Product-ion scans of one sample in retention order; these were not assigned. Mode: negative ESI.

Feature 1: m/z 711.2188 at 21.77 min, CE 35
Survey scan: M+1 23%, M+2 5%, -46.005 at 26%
mass/charge  Rel. Int.
666.2770  1.000
665.2582  0.695
504.0170  0.292
369.2144  0.236
370.2977  0.216
587.6976  0.174
693.8803  0.121
426.2369  0.092
702.6152  0.077
622.1561  0.074
534.1492  0.048
575.9957  0.047
580.9582  0.041
673.4921  0.035
675.8007  0.034

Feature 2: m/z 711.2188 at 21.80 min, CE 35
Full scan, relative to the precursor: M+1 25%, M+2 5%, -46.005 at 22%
mass/charge  Rel. Int.
665.2611  1.000
664.6059  0.134
442.8069  0.091
369.1165  0.081
504.1576  0.067
605.1991  0.051
691.9420  0.037

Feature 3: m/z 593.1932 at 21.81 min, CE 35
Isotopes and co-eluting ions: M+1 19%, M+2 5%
mass/charge  Rel. Int.
503.1085  1.000
341.0082  0.178
442.7775  0.145
425.0196  0.115
473.0781  0.078
557.1908  0.051
340.3602  0.040
280.7769  0.039
383.1497  0.036
533.0760  0.032

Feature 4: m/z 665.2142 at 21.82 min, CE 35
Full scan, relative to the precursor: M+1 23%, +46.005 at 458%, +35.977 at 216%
mass/charge  Rel. Int.
485.2235  1.000
341.1597  0.469
502.9465  0.424
408.2960  0.254
605.1314  0.250
425.2824  0.248
407.2169  0.217
383.3438  0.208
586.9848  0.178
545.2832  0.170
443.1464  0.129
399.1459  0.128
221.0392  0.124
647.2094  0.119
621.3464  0.099
619.2493  0.089
397.1971  0.087
409.2550  0.073
245.1172  0.063
402.2799  0.061
280.9391  0.055
629.1276  0.036

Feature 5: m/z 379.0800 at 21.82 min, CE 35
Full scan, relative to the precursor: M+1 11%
mass/charge  Rel. Int.
341.1260  1.000
161.0204  0.336
179.0132  0.161
342.2593  0.129
343.2156  0.109
216.9654  0.090
263.0561  0.048
281.0317  0.036

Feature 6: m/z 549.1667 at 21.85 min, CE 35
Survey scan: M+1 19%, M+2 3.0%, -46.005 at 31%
mass/charge  Rel. Int.
503.2225  1.000
502.6020  0.174
341.1071  0.150
443.1260  0.111
160.9981  0.034

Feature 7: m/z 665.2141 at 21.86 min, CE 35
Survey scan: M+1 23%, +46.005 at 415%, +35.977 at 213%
mass/charge  Rel. Int.
485.2414  1.000
502.9227  0.412
442.9463  0.382
425.1230  0.345
646.8989  0.343
545.1436  0.307
619.0692  0.292
605.1143  0.262
341.0099  0.208
587.3961  0.125
323.1715  0.111
273.0894  0.100
403.0253  0.093
221.0759  0.089
611.0316  0.086
397.2587  0.083
231.0297  0.080
347.2098  0.065
281.0321  0.057
409.1497  0.053
499.1763  0.052
628.8834  0.044
398.1165  0.037
305.0652  0.034

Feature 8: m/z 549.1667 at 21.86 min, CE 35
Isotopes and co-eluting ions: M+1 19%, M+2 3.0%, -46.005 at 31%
mass/charge  Rel. Int.
504.2466  1.000
503.2839  0.473
444.1443  0.198
443.4059  0.117
340.8665  0.092
342.1447  0.071
161.0908  0.039
425.9688  0.038

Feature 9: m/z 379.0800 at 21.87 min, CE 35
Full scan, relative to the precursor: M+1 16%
mass/charge  Rel. Int.
341.1152  1.000
161.0360  0.361
343.2520  0.175
342.1635  0.124
178.9731  0.112
280.9550  0.075
217.0159  0.061
267.1390  0.054
262.7842  0.041

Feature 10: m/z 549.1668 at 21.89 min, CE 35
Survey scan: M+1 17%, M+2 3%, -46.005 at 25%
mass/charge  Rel. Int.
503.2464  1.000
341.0371  0.186
502.5864  0.159
443.0526  0.114
425.0146  0.065
160.9428  0.041

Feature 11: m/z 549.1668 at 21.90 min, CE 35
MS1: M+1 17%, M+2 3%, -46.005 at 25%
mass/charge  Rel. Int.
504.1271  1.000
503.0801  0.268
443.9126  0.167
342.2045  0.133
341.0355  0.091
443.0247  0.045
532.1682  0.043
281.8817  0.037

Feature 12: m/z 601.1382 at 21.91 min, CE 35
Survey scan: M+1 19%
mass/charge  Rel. Int.
503.1808  1.000
583.1824  0.858
439.2045  0.401
425.1706  0.261
221.1177  0.257
178.9696  0.250
580.1312  0.204
259.1006  0.204
383.2325  0.179
340.8767  0.148
512.7004  0.121
541.1349  0.108
227.2081  0.104
340.0536  0.104
330.8665  0.090
326.0262  0.080
496.3846  0.079
483.1334  0.079
435.4908  0.078
443.3087  0.075
407.1704  0.060
557.4290  0.057
442.3786  0.057
511.3382  0.044
555.2057  0.040
263.1446  0.033

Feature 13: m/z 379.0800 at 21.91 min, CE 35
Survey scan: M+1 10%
mass/charge  Rel. Int.
341.1053  1.000
161.0098  0.323
179.0586  0.179
280.9695  0.121
342.1725  0.116
343.1350  0.111
217.0590  0.077
263.2149  0.056
266.9958  0.039

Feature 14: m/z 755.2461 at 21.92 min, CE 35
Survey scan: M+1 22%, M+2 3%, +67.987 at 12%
mass/charge  Rel. Int.
665.1895  1.000
340.9395  0.277
605.3146  0.082
424.9860  0.071
694.7881  0.070
635.3106  0.054
428.1577  0.052
545.1349  0.052
586.9969  0.047
505.0723  0.042
667.2556  0.039
592.7982  0.039
289.2470  0.038
503.1536  0.038
220.9933  0.035

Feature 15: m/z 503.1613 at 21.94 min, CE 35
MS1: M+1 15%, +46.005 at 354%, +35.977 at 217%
mass/charge  Rel. Int.
323.1896  1.000
425.1058  0.102
457.1130  0.083
221.0909  0.079
245.1011  0.073
458.1236  0.066
485.1824  0.060
484.3403  0.058
160.9944  0.054
263.1016  0.053
280.7991  0.051
341.1946  0.050
179.0045  0.049
398.2635  0.033

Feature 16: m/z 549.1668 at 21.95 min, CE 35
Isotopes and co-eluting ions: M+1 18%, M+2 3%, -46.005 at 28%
mass/charge  Rel. Int.
504.2336  1.000
503.3575  0.357
341.0538  0.130
342.0139  0.086
443.8258  0.071
425.9882  0.055
161.0240  0.036
369.2739  0.034
443.0983  0.031

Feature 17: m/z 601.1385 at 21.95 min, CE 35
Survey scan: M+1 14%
mass/charge  Rel. Int.
503.2338  1.000
383.1196  0.845
439.0012  0.771
583.2991  0.571
259.0959  0.507
541.0462  0.360
341.1806  0.323
425.2219  0.230
221.1243  0.208
281.0148  0.189
439.6876  0.175
570.5738  0.172
566.5588  0.170
510.3849  0.160
527.1672  0.157
328.3132  0.136
582.3421  0.088
511.2177  0.087
556.5880  0.073
555.2178  0.070
539.3905  0.066
179.1304  0.050
242.1324  0.039

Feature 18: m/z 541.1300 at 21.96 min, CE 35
mass/charge  Rel. Int.
503.2762  1.000
504.2946  0.455
341.0471  0.369
425.0220  0.309
160.9312  0.284
442.9276  0.172
383.1451  0.156
280.9005  0.123
505.3752  0.090
425.9245  0.083
178.8709  0.080
444.1367  0.073
495.0308  0.059
221.0431  0.052
343.3203  0.052
342.0925  0.044
384.1414  0.043
361.3238  0.036
427.0528  0.031

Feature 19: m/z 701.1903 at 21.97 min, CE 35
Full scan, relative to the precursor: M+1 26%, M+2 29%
mass/charge  Rel. Int.
665.2795  1.000
587.0787  0.598
666.2660  0.470
545.1537  0.365
667.2379  0.202
588.2927  0.181
443.4980  0.179
383.2256  0.172
606.1117  0.168
605.0990  0.163
546.1467  0.148
589.2941  0.122
340.9236  0.120
503.8027  0.110
425.1915  0.090
607.3943  0.077
547.1190  0.065
426.3087  0.054
444.2440  0.052
502.8484  0.049
559.3135  0.048
643.0086  0.037
385.2016  0.031

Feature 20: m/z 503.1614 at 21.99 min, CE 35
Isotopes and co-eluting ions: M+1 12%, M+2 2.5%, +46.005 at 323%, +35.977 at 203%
mass/charge  Rel. Int.
323.1650  1.000
178.8982  0.208
340.8576  0.174
160.9746  0.145
485.1294  0.111
221.1415  0.095
456.8691  0.090
443.1862  0.073
454.2518  0.062
467.1487  0.045
394.9755  0.037
483.9183  0.036
263.1018  0.031
413.1788  0.030

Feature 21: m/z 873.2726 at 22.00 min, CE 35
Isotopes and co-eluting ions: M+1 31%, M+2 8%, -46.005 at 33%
mass/charge  Rel. Int.
369.2106  1.000
827.0608  0.776
679.5727  0.679
783.2739  0.510
755.2882  0.336
836.9418  0.226
741.6142  0.220
682.2272  0.208
527.5368  0.202
853.4909  0.110

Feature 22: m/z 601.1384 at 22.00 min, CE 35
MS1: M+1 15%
mass/charge  Rel. Int.
583.3925  1.000
439.1984  0.778
503.2669  0.582
383.0065  0.474
259.1228  0.405
541.3420  0.383
425.1017  0.322
563.3347  0.198
442.8557  0.193
582.3992  0.189
469.8387  0.189
556.3842  0.181
340.9330  0.152
179.1174  0.150
564.7033  0.143
280.8979  0.141
221.1477  0.126
385.1825  0.110
340.1347  0.104
369.2159  0.102
521.5112  0.100
500.5105  0.098
416.9926  0.086
306.1577  0.078
479.4798  0.075
480.2506  0.075
277.2496  0.071
564.0461  0.071
554.8255  0.056
403.2158  0.050
263.1532  0.044
566.1417  0.038
292.9619  0.035

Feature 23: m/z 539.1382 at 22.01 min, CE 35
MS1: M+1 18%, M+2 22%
mass/charge  Rel. Int.
503.2615  1.000
424.9807  0.556
340.9708  0.407
504.2952  0.315
505.3543  0.283
383.2076  0.255
160.9925  0.236
443.0915  0.203
280.9143  0.156
179.0311  0.155
221.1009  0.141
426.9445  0.058
426.0229  0.055
523.3697  0.051
323.0691  0.046
429.0809  0.046
385.3419  0.044
444.2652  0.042
355.3786  0.040
494.9359  0.034
262.9326  0.031

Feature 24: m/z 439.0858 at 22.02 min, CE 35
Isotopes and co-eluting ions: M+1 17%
mass/charge  Rel. Int.
161.0497  1.000
420.8715  0.453
421.4820  0.423
403.1459  0.361
393.9498  0.332
381.1190  0.299
277.0680  0.292
262.7761  0.284
362.8576  0.250
294.1125  0.208
392.3497  0.203
302.9008  0.195
395.8494  0.190
341.2356  0.180
179.0067  0.165
329.2640  0.162
379.1656  0.152
304.2032  0.119
333.3715  0.113
372.8746  0.103
226.2629  0.091
165.1334  0.080
395.1556  0.078
280.8572  0.064
127.9636  0.064
318.7330  0.062
319.3581  0.056
352.1133  0.055
305.1572  0.044
259.0355  0.041
349.3644  0.032

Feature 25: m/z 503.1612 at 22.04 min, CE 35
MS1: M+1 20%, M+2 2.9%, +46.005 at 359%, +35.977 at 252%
mass/charge  Rel. Int.
323.2126  1.000
161.0380  0.152
221.0724  0.121
179.0711  0.116
425.0446  0.115
484.8803  0.098
341.1976  0.094
142.8489  0.065
443.0835  0.063
457.1506  0.061
430.1429  0.044
245.2281  0.036

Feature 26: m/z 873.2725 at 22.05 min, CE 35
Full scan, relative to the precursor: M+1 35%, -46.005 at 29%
mass/charge  Rel. Int.
369.3096  1.000
827.0392  0.982
575.0859  0.611
367.9128  0.468
813.4623  0.450
830.5226  0.319
801.1525  0.313
853.4673  0.189
512.2797  0.149
854.2563  0.145
283.2415  0.128
855.5427  0.086

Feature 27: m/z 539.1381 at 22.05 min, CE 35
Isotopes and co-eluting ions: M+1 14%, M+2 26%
mass/charge  Rel. Int.
503.2218  1.000
504.3085  0.378
341.0677  0.314
425.0518  0.292
383.1563  0.260
161.0286  0.211
220.9823  0.188
505.3245  0.178
442.8877  0.173
281.0370  0.165
444.3891  0.094
179.0195  0.090
342.0986  0.089
384.1253  0.083
451.1149  0.083
425.9709  0.081
523.3183  0.065
304.0779  0.044
323.0368  0.043
385.3104  0.040
379.2440  0.038
429.1064  0.037
343.1241  0.033

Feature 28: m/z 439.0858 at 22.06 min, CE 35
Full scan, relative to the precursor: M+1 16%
mass/charge  Rel. Int.
420.7368  1.000
421.3867  0.994
160.9470  0.915
179.0419  0.491
277.1475  0.413
301.8760  0.348
379.0910  0.341
259.1051  0.318
368.8740  0.236
284.0665  0.229
393.1521  0.222
272.9074  0.181
403.0724  0.165
319.2267  0.163
331.0599  0.146
348.2743  0.137
347.3428  0.126
281.3006  0.102
193.1559  0.102
224.1430  0.095
400.8195  0.090
303.9707  0.083
199.1690  0.076
241.9658  0.053

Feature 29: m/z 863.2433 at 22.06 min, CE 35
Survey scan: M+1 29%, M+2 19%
mass/charge  Rel. Int.
827.3104  1.000
665.2384  0.255
749.1931  0.241
485.1885  0.194
502.6580  0.145
707.1981  0.099
424.9503  0.095
605.1327  0.076
341.1601  0.076
587.2324  0.071
545.3289  0.060
442.6624  0.054
808.9979  0.043
766.9074  0.032
520.8995  0.032

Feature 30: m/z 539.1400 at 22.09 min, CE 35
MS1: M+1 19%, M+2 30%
mass/charge  Rel. Int.
503.2563  1.000
425.0396  0.295
341.0346  0.212
383.2133  0.163
161.0104  0.158
443.0002  0.128
221.0893  0.095
179.0439  0.079
280.8164  0.060
262.8963  0.042

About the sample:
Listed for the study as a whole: food metagenome, blank sample
MS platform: LTQ-FT (Thermo Fisher Scientific)
This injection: organism: food metagenome; food: Pork sausage Vienna
Dataset: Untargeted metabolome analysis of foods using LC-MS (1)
